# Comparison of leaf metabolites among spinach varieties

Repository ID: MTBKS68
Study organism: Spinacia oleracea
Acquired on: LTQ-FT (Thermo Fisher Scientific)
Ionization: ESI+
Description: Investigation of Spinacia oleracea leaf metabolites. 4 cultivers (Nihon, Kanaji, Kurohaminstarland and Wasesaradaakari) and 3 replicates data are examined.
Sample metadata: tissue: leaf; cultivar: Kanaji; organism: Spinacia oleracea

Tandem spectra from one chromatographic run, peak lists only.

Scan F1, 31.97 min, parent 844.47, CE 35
324.31 = 3 | 495.18 = 3 |
527.71 = 5 | 528.66 = 3 |
572.32 = 4 | 585.44 = 3 |
602.81 = 3 | 619.95 = 3 |
620.70 = 5 | 628.71 = 4 |
641.84 = 5 | 659.09 = 6 |
662.31 = 4 | 663.10 = 3 |
671.43 = 3 | 676.49 = 10 |
677.61 = 12 | 685.18 = 11 |
685.88 = 6 | 696.39 = 6 |
697.46 = 5 | 715.48 = 4 |
719.16 = 5 | 725.18 = 3 |
728.48 = 3 | 732.77 = 7 |
733.40 = 15 | 741.94 = 62 |
743.03 = 4 | 753.16 = 6 |
790.48 = 6 | 798.43 = 4 |
810.43 = 4 | 814.46 = 100 |
815.61 = 3 | 820.79 = 3

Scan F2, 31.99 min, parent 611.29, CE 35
176.29 = 2 | 192.01 = 2 |
195.10 = 15 | 196.17 = 10 |
197.13 = 3 | 215.80 = 2 |
224.23 = 5 | 236.19 = 6 |
237.33 = 5 | 238.33 = 2 |
334.73 = 3 | 335.72 = 2 |
338.20 = 3 | 365.19 = 8 |
366.32 = 12 | 367.33 = 11 |
368.26 = 7 | 369.22 = 9 |
370.27 = 11 | 381.12 = 2 |
397.22 = 36 | 398.26 = 73 |
399.23 = 93 | 436.25 = 7 |
437.17 = 11 | 438.24 = 14 |
448.20 = 24 | 449.28 = 84 |
450.17 = 100 | 562.13 = 3 |
566.36 = 3 | 577.38 = 3 |
578.48 = 13 | 579.26 = 49 |
593.23 = 6 | 594.27 = 4

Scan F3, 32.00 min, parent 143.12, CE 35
97.27 = 3 | 102.18 = 7 |
107.21 = 1 | 115.20 = 3 |
122.60 = 16 | 125.13 = 100 |
131.33 = 2 | 134.13 = 4

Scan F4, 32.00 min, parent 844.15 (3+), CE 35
611.12 = 5 | 620.59 = 5 |
629.05 = 5 | 676.25 = 12 |
685.30 = 13 | 733.31 = 9 |
741.82 = 32 | 742.57 = 10 |
790.48 = 6 | 797.90 = 6 |
814.20 = 43 | 815.04 = 7 |
823.43 = 8 | 877.55 = 12 |
895.18 = 100 | 903.38 = 25 |
910.54 = 22 | 923.43 = 7 |
931.15 = 8 | 947.38 = 9 |
951.47 = 12 | 972.62 = 20 |
973.48 = 5 | 985.88 = 7 |
987.45 = 7 | 991.70 = 50 |
992.33 = 5 | 1030.16 = 7 |
1072.18 = 14 | 1073.01 = 5 |
1085.43 = 86 | 1086.75 = 9 |
1123.05 = 6 | 1193.27 = 18 |
1211.95 = 5 | 1369.72 = 7

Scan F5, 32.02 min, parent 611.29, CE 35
174.23 = 4 | 175.30 = 3 |
194.98 = 11 | 196.11 = 10 |
197.16 = 2 | 236.22 = 9 |
237.20 = 7 | 238.30 = 2 |
338.40 = 2 | 349.22 = 2 |
365.14 = 6 | 366.29 = 8 |
367.23 = 13 | 368.28 = 6 |
369.26 = 8 | 370.20 = 6 |
380.43 = 2 | 382.11 = 2 |
397.23 = 35 | 398.25 = 68 |
399.21 = 91 | 406.15 = 2 |
414.11 = 3 | 435.27 = 3 |
436.26 = 5 | 437.21 = 11 |
438.18 = 14 | 448.20 = 21 |
449.19 = 74 | 450.23 = 100 |
561.86 = 2 | 577.42 = 2 |
578.41 = 6 | 579.21 = 41 |
593.32 = 8 | 594.25 = 5

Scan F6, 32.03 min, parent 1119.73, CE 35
485.29 = 40 | 650.58 = 100 |
792.43 = 62

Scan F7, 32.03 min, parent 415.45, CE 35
198.69 = 10 | 211.98 = 3 |
232.78 = 9 | 240.07 = 3 |
241.15 = 10 | 254.92 = 8 |
275.12 = 6 | 275.77 = 2 |
283.59 = 11 | 284.27 = 3 |
313.29 = 2 | 318.73 = 3 |
327.09 = 2 | 330.11 = 2 |
334.18 = 2 | 340.74 = 2 |
346.80 = 3 | 347.89 = 2 |
359.20 = 2 | 371.58 = 3 |
378.58 = 18 | 380.07 = 1 |
383.67 = 4 | 384.36 = 6 |
392.12 = 16 | 396.17 = 100 |
397.29 = 17 | 399.46 = 23 |
400.71 = 6 | 402.54 = 2 |
403.27 = 6 | 404.01 = 24 |
404.71 = 4 | 406.88 = 65 |
408.23 = 1 | 413.47 = 2

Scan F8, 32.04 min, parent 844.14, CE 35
298.21 = 5 | 479.48 = 7 |
502.47 = 5 | 522.71 = 8 |
532.86 = 7 | 536.91 = 6 |
559.49 = 5 | 565.17 = 8 |
587.16 = 9 | 602.38 = 10 |
621.52 = 10 | 628.52 = 5 |
634.77 = 19 | 636.24 = 6 |
641.92 = 12 | 650.47 = 7 |
658.98 = 8 | 676.59 = 15 |
677.38 = 7 | 685.22 = 43 |
715.33 = 33 | 718.49 = 8 |
724.20 = 10 | 727.93 = 9 |
733.11 = 22 | 741.91 = 100 |
742.72 = 6 | 762.12 = 8 |
785.03 = 10 | 790.42 = 9 |
791.09 = 19 | 797.32 = 8 |
810.10 = 19 | 814.33 = 64 |
815.81 = 7 | 834.94 = 7

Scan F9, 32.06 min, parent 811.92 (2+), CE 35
308.22 = 2 | 421.28 = 2 |
456.44 = 2 | 666.13 = 7 |
666.82 = 9 | 667.55 = 4 |
672.06 = 2 | 680.12 = 25 |
680.92 = 52 | 723.18 = 17 |
723.87 = 4 | 727.62 = 2 |
728.58 = 5 | 736.61 = 34 |
737.43 = 100 | 738.46 = 4 |
788.76 = 18 | 789.59 = 5 |
793.15 = 2 | 794.17 = 11 |
795.00 = 5 | 802.66 = 5 |
994.33 = 2 | 995.42 = 3 |
996.43 = 2 | 1065.47 = 3 |
1066.45 = 5 | 1067.51 = 6 |
1164.44 = 6 | 1165.47 = 12 |
1166.48 = 15 | 1167.59 = 2 |
1221.64 = 2 | 1222.55 = 4 |
1223.52 = 7 | 1360.61 = 2

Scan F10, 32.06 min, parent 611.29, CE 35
174.16 = 2 | 175.23 = 2 |
195.13 = 9 | 196.20 = 9 |
197.13 = 2 | 224.16 = 2 |
236.17 = 5 | 237.22 = 6 |
238.15 = 2 | 337.15 = 2 |
338.28 = 4 | 348.42 = 2 |
349.26 = 2 | 350.23 = 4 |
355.33 = 2 | 365.14 = 5 |
366.15 = 8 | 367.27 = 9 |
368.29 = 3 | 369.26 = 10 |
370.17 = 9 | 397.15 = 33 |
398.23 = 72 | 399.23 = 75 |
435.32 = 2 | 436.43 = 5 |
437.17 = 9 | 438.22 = 13 |
448.16 = 18 | 449.16 = 80 |
450.25 = 100 | 550.18 = 2 |
562.20 = 2 | 579.27 = 49 |
593.22 = 6 | 594.12 = 4

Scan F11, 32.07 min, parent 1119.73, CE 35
469.33 = 18 | 507.46 = 20 |
611.49 = 26 | 776.85 = 19 |
799.21 = 12 | 829.80 = 53 |
939.41 = 82 | 1083.50 = 100 |
1087.96 = 12 | 1091.29 = 23

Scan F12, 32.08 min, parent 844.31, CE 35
463.67 = 3 | 473.35 = 4 |
519.33 = 3 | 575.44 = 3 |
585.42 = 6 | 586.25 = 4 |
611.20 = 3 | 625.02 = 3 |
634.93 = 5 | 640.69 = 3 |
662.48 = 5 | 671.79 = 4 |
676.94 = 4 | 685.14 = 13 |
685.93 = 10 | 696.12 = 4 |
697.01 = 3 | 706.22 = 5 |
715.31 = 6 | 718.82 = 4 |
727.65 = 5 | 729.85 = 6 |
732.64 = 4 | 733.64 = 7 |
735.62 = 3 | 742.09 = 51 |
743.24 = 5 | 752.50 = 9 |
785.18 = 4 | 797.46 = 3 |
798.38 = 4 | 810.73 = 3 |
814.36 = 100 | 816.69 = 5 |
828.51 = 5 | 829.29 = 3

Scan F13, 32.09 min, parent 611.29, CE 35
174.28 = 3 | 175.25 = 2 |
195.06 = 13 | 196.24 = 9 |
197.22 = 3 | 225.31 = 2 |
236.20 = 5 | 237.13 = 6 |
238.30 = 3 | 242.44 = 2 |
337.63 = 2 | 338.45 = 4 |
355.27 = 2 | 365.12 = 4 |
366.30 = 12 | 367.24 = 15 |
368.20 = 6 | 369.16 = 7 |
370.19 = 10 | 397.24 = 35 |
398.27 = 76 | 399.30 = 93 |
406.12 = 3 | 415.24 = 2 |
435.15 = 3 | 436.13 = 6 |
437.13 = 8 | 438.16 = 13 |
448.34 = 27 | 449.25 = 75 |
450.20 = 100 | 562.27 = 5 |
578.60 = 9 | 579.38 = 55 |
593.27 = 8 | 594.27 = 3

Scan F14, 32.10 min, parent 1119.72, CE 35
486.49 = 26 | 666.96 = 44 |
965.58 = 100 | 1008.48 = 98

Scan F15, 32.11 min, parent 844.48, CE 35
343.32 = 4 | 602.73 = 15 |
620.01 = 7 | 629.07 = 4 |
634.74 = 6 | 641.74 = 4 |
643.51 = 4 | 658.66 = 6 |
667.54 = 7 | 671.38 = 6 |
676.30 = 15 | 677.66 = 18 |
683.09 = 7 | 685.37 = 43 |
686.21 = 7 | 696.44 = 5 |
706.38 = 4 | 715.38 = 12 |
719.64 = 4 | 729.78 = 4 |
733.15 = 19 | 734.03 = 8 |
738.96 = 6 | 741.79 = 56 |
742.45 = 18 | 772.63 = 5 |
781.67 = 4 | 790.83 = 11 |
791.61 = 4 | 803.41 = 5 |
810.68 = 13 | 814.37 = 100 |
815.01 = 12 | 816.44 = 8 |
821.41 = 4 | 830.01 = 5

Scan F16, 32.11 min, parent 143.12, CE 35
71.24 = 2 | 97.28 = 5 |
102.06 = 7 | 107.15 = 1 |
115.16 = 2 | 122.41 = 9 |
125.10 = 100 | 134.12 = 1

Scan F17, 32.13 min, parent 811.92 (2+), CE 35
308.18 = 3 | 439.19 = 2 |
539.47 = 2 | 666.24 = 6 |
666.96 = 15 | 672.06 = 3 |
680.15 = 25 | 680.95 = 59 |
722.71 = 7 | 723.48 = 17 |
727.67 = 3 | 728.47 = 10 |
736.67 = 34 | 737.33 = 100 |
737.95 = 29 | 781.23 = 2 |
788.92 = 32 | 789.87 = 2 |
794.19 = 19 | 795.03 = 3 |
802.53 = 5 | 994.50 = 2 |
995.43 = 3 | 996.45 = 3 |
1065.37 = 4 | 1066.48 = 7 |
1067.52 = 6 | 1164.56 = 7 |
1165.55 = 12 | 1166.53 = 17 |
1167.60 = 5 | 1221.68 = 2 |
1222.62 = 6 | 1223.58 = 6 |
1224.60 = 2 | 1360.57 = 2

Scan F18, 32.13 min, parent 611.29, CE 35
174.17 = 2 | 175.26 = 2 |
193.23 = 2 | 195.13 = 14 |
196.22 = 10 | 197.28 = 4 |
216.13 = 2 | 224.26 = 3 |
225.14 = 3 | 236.22 = 5 |
237.27 = 7 | 323.01 = 2 |
349.27 = 2 | 365.21 = 5 |
366.21 = 12 | 367.21 = 11 |
368.31 = 4 | 369.24 = 4 |
370.29 = 11 | 382.42 = 2 |
397.21 = 36 | 398.24 = 59 |
399.27 = 84 | 415.10 = 2 |
435.22 = 2 | 436.19 = 5 |
437.12 = 10 | 438.18 = 12 |
448.20 = 17 | 449.22 = 60 |
450.19 = 100 | 562.18 = 3 |
578.17 = 3 | 579.21 = 41 |
593.25 = 4 | 594.30 = 5

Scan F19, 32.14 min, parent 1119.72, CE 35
825.53 = 35 | 939.74 = 29 |
989.19 = 6 | 1005.43 = 26 |
1056.49 = 100 | 1057.32 = 13 |
1059.70 = 17 | 1091.66 = 11

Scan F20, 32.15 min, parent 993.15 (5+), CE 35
700.46 = 20 | 736.76 = 11 |
764.52 = 22 | 783.72 = 7 |
821.37 = 40 | 850.36 = 15 |
868.90 = 7 | 879.45 = 9 |
892.78 = 12 | 903.33 = 8 |
905.98 = 29 | 911.87 = 18 |
918.52 = 41 | 934.78 = 37 |
936.52 = 11 | 944.40 = 10 |
949.11 = 33 | 1048.40 = 62 |
1049.02 = 17 | 1064.87 = 33 |
1105.01 = 100 | 1105.97 = 17 |
1107.25 = 23 | 1115.04 = 10 |
1121.10 = 7 | 1143.86 = 8 |
1144.73 = 17 | 1145.40 = 24 |
1146.05 = 8 | 1187.84 = 18 |
1207.80 = 9 | 1236.16 = 29 |
1237.05 = 9 | 1274.30 = 26 |
1376.57 = 17 | 1377.32 = 17

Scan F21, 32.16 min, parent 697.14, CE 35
260.19 = 9 | 271.15 = 1 |
299.20 = 2 | 330.17 = 13 |
335.06 = 3 | 345.08 = 100 |
352.99 = 15

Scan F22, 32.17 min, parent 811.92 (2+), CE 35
308.18 = 3 | 456.24 = 2 |
458.25 = 1 | 538.25 = 1 |
666.09 = 6 | 666.84 = 13 |
680.28 = 31 | 680.98 = 36 |
682.03 = 2 | 714.07 = 1 |
723.21 = 17 | 724.03 = 2 |
728.21 = 5 | 728.94 = 4 |
736.63 = 32 | 737.46 = 100 |
738.46 = 2 | 788.94 = 26 |
793.95 = 10 | 794.83 = 3 |
802.38 = 2 | 995.48 = 2 |
996.40 = 3 | 1065.41 = 3 |
1066.47 = 6 | 1067.51 = 5 |
1068.65 = 2 | 1138.70 = 2 |
1164.44 = 6 | 1165.60 = 15 |
1166.58 = 14 | 1167.57 = 3 |
1221.41 = 2 | 1222.44 = 4 |
1223.59 = 8 | 1224.72 = 2

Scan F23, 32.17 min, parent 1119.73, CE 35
493.19 = 100 | 646.87 = 18 |
705.11 = 43 | 794.19 = 47 |
795.74 = 26 | 892.45 = 27 |
914.78 = 23 | 1051.80 = 39

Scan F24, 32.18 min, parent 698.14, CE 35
243.15 = 1 | 260.15 = 9 |
261.21 = 8 | 271.09 = 2 |
273.12 = 1 | 274.09 = 1 |
299.07 = 2 | 300.15 = 2 |
329.18 = 1 | 330.12 = 16 |
331.16 = 13 | 334.95 = 3 |
336.02 = 3 | 345.04 = 98 |
346.04 = 100 | 353.00 = 16 |
354.01 = 13

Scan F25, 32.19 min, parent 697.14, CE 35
260.06 = 8 | 271.16 = 1 |
273.25 = 1 | 299.15 = 2 |
329.31 = 1 | 330.15 = 13 |
335.09 = 2 | 345.08 = 100 |
353.06 = 14

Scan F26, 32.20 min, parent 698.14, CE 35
244.23 = 1 | 260.07 = 10 |
261.19 = 7 | 271.07 = 2 |
272.03 = 1 | 273.05 = 2 |
273.99 = 1 | 290.43 = 1 |
299.22 = 2 | 300.14 = 2 |
317.23 = 1 | 330.10 = 14 |
331.10 = 12 | 335.11 = 3 |
336.06 = 3 | 345.08 = 93 |
346.09 = 100 | 353.04 = 14 |
354.04 = 13

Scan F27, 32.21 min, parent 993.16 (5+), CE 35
666.65 = 26 | 700.57 = 15 |
737.39 = 20 | 756.25 = 15 |
764.38 = 41 | 765.07 = 26 |
812.10 = 17 | 821.09 = 18 |
822.05 = 23 | 830.27 = 17 |
849.80 = 19 | 878.48 = 18 |
912.16 = 14 | 918.45 = 27 |
934.57 = 21 | 942.09 = 14 |
944.45 = 37 | 949.41 = 46 |
1048.47 = 82 | 1049.17 = 21 |
1064.77 = 49 | 1104.79 = 100 |
1105.65 = 47 | 1107.27 = 96 |
1114.68 = 30 | 1145.21 = 48 |
1188.62 = 26 | 1189.40 = 39 |
1207.47 = 46 | 1236.08 = 49 |
1246.44 = 16 | 1273.99 = 57 |
1274.80 = 28 | 1375.90 = 19 |
1376.62 = 45 | 1377.41 = 27

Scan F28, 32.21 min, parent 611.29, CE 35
174.28 = 3 | 175.28 = 2 |
195.13 = 14 | 196.14 = 10 |
197.23 = 4 | 236.15 = 6 |
237.28 = 5 | 238.22 = 2 |
335.72 = 2 | 337.15 = 3 |
338.20 = 2 | 340.11 = 2 |
356.36 = 2 | 365.18 = 4 |
366.29 = 9 | 367.26 = 9 |
368.19 = 4 | 369.17 = 6 |
370.25 = 7 | 382.22 = 2 |
397.21 = 35 | 398.22 = 67 |
399.22 = 68 | 400.26 = 2 |
415.32 = 4 | 435.18 = 2 |
436.25 = 5 | 437.15 = 10 |
438.15 = 11 | 448.18 = 19 |
449.18 = 65 | 450.15 = 100 |
578.14 = 6 | 579.25 = 39 |
593.40 = 5 | 594.26 = 2

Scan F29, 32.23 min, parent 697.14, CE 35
260.05 = 8 | 271.14 = 1 |
273.14 = 1 | 299.03 = 2 |
317.02 = 1 | 330.02 = 14 |
335.08 = 2 | 345.03 = 100 |
353.01 = 14

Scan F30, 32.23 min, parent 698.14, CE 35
244.20 = 1 | 260.08 = 10 |
261.16 = 8 | 271.08 = 1 |
273.15 = 1 | 274.31 = 1 |
291.07 = 2 | 299.06 = 3 |
300.04 = 2 | 317.03 = 2 |
318.04 = 1 | 330.02 = 15 |
331.09 = 14 | 334.97 = 2 |
336.09 = 3 | 345.10 = 98 |
346.10 = 100 | 353.07 = 14 |
354.11 = 14

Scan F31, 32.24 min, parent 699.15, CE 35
232.05 = 1 | 243.20 = 1 |
245.12 = 1 | 256.25 = 1 |
260.16 = 11 | 261.06 = 10 |
262.10 = 7 | 271.16 = 2 |
273.05 = 2 | 274.01 = 2 |
275.04 = 2 | 291.15 = 3 |
292.11 = 1 | 299.23 = 3 |
300.09 = 2 | 301.18 = 3 |
317.03 = 2 | 319.22 = 1 |
329.17 = 1 | 330.12 = 17 |
331.10 = 15 | 332.13 = 14 |
335.11 = 3 | 336.00 = 3 |
337.09 = 2 | 345.05 = 100 |
346.08 = 99 | 347.16 = 94 |
353.00 = 15 | 354.06 = 16 |
355.14 = 15

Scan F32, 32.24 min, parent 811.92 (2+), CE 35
308.19 = 3 | 439.30 = 2 |
666.13 = 10 | 666.91 = 14 |
672.18 = 2 | 680.55 = 68 |
681.40 = 14 | 682.42 = 2 |
722.30 = 2 | 723.22 = 16 |
724.08 = 4 | 727.75 = 4 |
728.63 = 9 | 736.77 = 54 |
737.52 = 100 | 780.17 = 2 |
788.78 = 26 | 789.43 = 7 |
794.03 = 17 | 794.96 = 3 |
802.38 = 4 | 994.48 = 2 |
995.47 = 3 | 996.48 = 3 |
1065.46 = 4 | 1066.47 = 7 |
1067.40 = 8 | 1164.47 = 8 |
1165.49 = 13 | 1166.54 = 19 |
1167.44 = 4 | 1221.72 = 3 |
1222.52 = 5 | 1223.47 = 11 |
1224.57 = 2 | 1360.56 = 2

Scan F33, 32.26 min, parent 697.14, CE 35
260.12 = 10 | 271.13 = 1 |
273.23 = 1 | 299.12 = 2 |
330.04 = 15 | 334.96 = 2 |
345.03 = 100 | 353.03 = 15

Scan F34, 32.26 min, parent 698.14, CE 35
232.14 = 1 | 243.14 = 1 |
260.06 = 11 | 261.07 = 8 |
271.06 = 2 | 271.99 = 1 |
273.08 = 1 | 274.15 = 1 |
291.11 = 1 | 299.00 = 2 |
300.05 = 2 | 330.03 = 14 |
331.06 = 16 | 335.07 = 2 |
336.03 = 2 | 345.13 = 100 |
346.11 = 99 | 353.02 = 14 |
354.12 = 13

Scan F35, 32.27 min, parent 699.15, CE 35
229.21 = 1 | 256.10 = 1 |
260.14 = 10 | 261.14 = 12 |
262.20 = 5 | 271.19 = 2 |
273.01 = 1 | 274.14 = 2 |
289.27 = 2 | 290.29 = 1 |
291.18 = 1 | 292.08 = 1 |
299.34 = 2 | 300.14 = 2 |
301.07 = 1 | 317.08 = 1 |
329.13 = 1 | 330.06 = 14 |
331.11 = 12 | 332.12 = 11 |
335.03 = 2 | 335.99 = 2 |
337.08 = 1 | 345.01 = 99 |
346.06 = 100 | 347.17 = 92 |
352.99 = 15 | 354.02 = 12 |
355.10 = 16

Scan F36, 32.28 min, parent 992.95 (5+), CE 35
698.91 = 17 | 700.43 = 30 |
701.33 = 23 | 755.78 = 15 |
756.46 = 20 | 764.60 = 82 |
765.51 = 18 | 821.07 = 42 |
849.91 = 14 | 862.18 = 13 |
877.48 = 15 | 893.18 = 14 |
911.83 = 20 | 918.39 = 23 |
934.69 = 18 | 944.71 = 42 |
949.51 = 46 | 1048.33 = 98 |
1049.23 = 31 | 1064.87 = 15 |
1104.31 = 19 | 1105.03 = 100 |
1107.35 = 76 | 1114.21 = 14 |
1144.95 = 46 | 1182.34 = 20 |
1188.86 = 25 | 1189.70 = 26 |
1207.44 = 17 | 1208.17 = 13 |
1236.12 = 79 | 1245.09 = 17 |
1273.80 = 23 | 1275.02 = 32 |
1367.12 = 14 | 1376.76 = 93

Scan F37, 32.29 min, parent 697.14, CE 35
260.04 = 9 | 271.08 = 1 |
273.11 = 1 | 299.09 = 2 |
329.99 = 14 | 335.09 = 3 |
345.09 = 100 | 353.09 = 15

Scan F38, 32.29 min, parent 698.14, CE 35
260.07 = 10 | 261.13 = 7 |
271.11 = 2 | 272.07 = 1 |
274.06 = 1 | 299.10 = 2 |
300.03 = 2 | 330.07 = 14 |
331.16 = 13 | 334.98 = 2 |
335.95 = 2 | 345.04 = 98 |
346.04 = 100 | 353.03 = 16 |
354.00 = 13

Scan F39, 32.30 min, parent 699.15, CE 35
229.19 = 1 | 232.17 = 1 |
244.41 = 1 | 257.22 = 1 |
260.04 = 11 | 261.16 = 8 |
262.21 = 7 | 271.13 = 1 |
272.35 = 1 | 274.03 = 2 |
275.11 = 1 | 291.19 = 1 |
299.06 = 2 | 300.11 = 2 |
301.17 = 1 | 328.97 = 1 |
330.11 = 16 | 331.07 = 14 |
332.07 = 10 | 335.03 = 3 |
335.98 = 2 | 337.03 = 3 |
345.05 = 91 | 346.03 = 100 |
347.01 = 89 | 353.04 = 14 |
354.01 = 15 | 355.09 = 14

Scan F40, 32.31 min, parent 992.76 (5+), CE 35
616.97 = 12 | 666.46 = 14 |
700.82 = 25 | 756.63 = 20 |
764.70 = 80 | 765.59 = 13 |
821.09 = 57 | 830.36 = 15 |
831.22 = 12 | 850.08 = 13 |
892.55 = 30 | 902.03 = 18 |
918.43 = 10 | 926.62 = 10 |
935.33 = 19 | 944.97 = 30 |
948.44 = 13 | 949.20 = 14 |
1048.17 = 78 | 1049.07 = 19 |
1065.09 = 51 | 1105.01 = 100 |
1105.87 = 12 | 1107.27 = 70 |
1112.26 = 11 | 1114.25 = 13 |
1188.18 = 14 | 1207.22 = 48 |
1207.90 = 15 | 1235.58 = 11 |
1245.81 = 15 | 1270.25 = 11 |
1274.36 = 35 | 1377.24 = 30 |
1399.91 = 21 | 1416.40 = 30
